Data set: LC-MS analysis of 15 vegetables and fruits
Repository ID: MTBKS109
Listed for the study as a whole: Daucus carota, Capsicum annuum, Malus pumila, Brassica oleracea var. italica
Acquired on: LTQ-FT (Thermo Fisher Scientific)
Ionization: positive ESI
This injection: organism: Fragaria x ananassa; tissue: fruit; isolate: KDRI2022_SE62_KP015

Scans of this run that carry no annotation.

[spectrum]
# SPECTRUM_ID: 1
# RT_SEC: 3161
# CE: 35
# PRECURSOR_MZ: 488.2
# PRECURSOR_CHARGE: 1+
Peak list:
326.2;1000

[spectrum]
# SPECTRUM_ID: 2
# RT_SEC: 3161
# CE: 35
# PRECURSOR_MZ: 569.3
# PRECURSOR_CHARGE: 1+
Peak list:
551.5;48
318.2;24
317.1;1000
275.2;216

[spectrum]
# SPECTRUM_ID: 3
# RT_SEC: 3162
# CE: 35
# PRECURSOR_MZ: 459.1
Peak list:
442.3;34
441.1;1000
422.9;161
415.2;62
385.4;64
333.2;48
321.0;59
319.2;98
301.0;41
297.1;40
285.1;100
277.2;119
261.1;70
253.1;280
235.2;91
211.1;101
181.1;40
177.1;117

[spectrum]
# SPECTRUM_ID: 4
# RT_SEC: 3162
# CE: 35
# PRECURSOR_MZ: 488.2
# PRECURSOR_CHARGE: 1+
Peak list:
471.2;22
327.2;1000
326.2;719

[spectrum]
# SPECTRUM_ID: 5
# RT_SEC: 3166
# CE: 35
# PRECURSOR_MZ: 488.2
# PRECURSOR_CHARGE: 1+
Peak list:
327.2;979
326.2;1000

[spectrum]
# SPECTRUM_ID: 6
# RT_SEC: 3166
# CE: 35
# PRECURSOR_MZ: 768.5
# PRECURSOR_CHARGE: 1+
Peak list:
752.8;21
715.9;30
715.2;1000
714.6;227
599.3;161
597.8;49
587.6;21
587.0;23
541.2;42
513.3;21
499.0;78
411.1;29
367.1;64
323.0;43
303.1;32
278.8;46
235.0;42
233.1;23

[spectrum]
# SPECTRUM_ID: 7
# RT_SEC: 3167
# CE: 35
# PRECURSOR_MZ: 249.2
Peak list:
231.1;237
221.0;25
213.1;25
207.0;23
203.0;105
193.0;46
191.1;26
175.0;98
174.0;22
173.0;1000
116.9;139
114.9;358
101.0;55

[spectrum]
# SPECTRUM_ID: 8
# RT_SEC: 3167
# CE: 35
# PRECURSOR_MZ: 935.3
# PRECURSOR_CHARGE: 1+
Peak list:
899.1;885
859.7;550
627.2;281
573.2;452
561.2;285
487.5;560
469.4;873
465.2;1000
453.0;428
435.2;396
431.9;332
397.4;504
365.0;502
350.4;362
305.2;591
299.1;861
296.7;454
291.1;452

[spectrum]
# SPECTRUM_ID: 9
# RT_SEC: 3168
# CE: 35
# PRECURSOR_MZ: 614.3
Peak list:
599.7;606
596.6;907
596.0;719
589.0;433
577.6;953
573.0;372
568.1;561
553.9;354
551.9;429
522.9;432
515.3;546
486.6;708
482.2;1000
469.4;452
467.0;576
420.5;456
395.9;383
307.1;481

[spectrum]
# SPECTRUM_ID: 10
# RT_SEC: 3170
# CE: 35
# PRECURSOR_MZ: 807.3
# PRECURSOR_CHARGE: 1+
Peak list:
775.4;1000
774.4;68
757.2;36
686.3;20
685.3;91
684.2;151
652.3;36
645.2;876
644.4;95
643.3;33
613.3;327
612.7;81
523.5;44
522.3;64
448.2;20

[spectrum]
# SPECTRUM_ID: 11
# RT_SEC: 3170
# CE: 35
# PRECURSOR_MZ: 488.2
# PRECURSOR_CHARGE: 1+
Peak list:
327.2;1000
326.2;683

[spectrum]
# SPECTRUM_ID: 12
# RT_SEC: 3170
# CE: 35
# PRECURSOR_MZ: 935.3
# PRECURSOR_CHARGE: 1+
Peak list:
922.5;813
916.3;442
834.2;512
773.0;650
767.2;520
747.6;454
573.2;559
543.2;855
487.3;838
477.2;523
465.2;825
455.2;460
453.1;660
447.1;1000
435.2;806
385.2;619
382.9;428
329.1;700
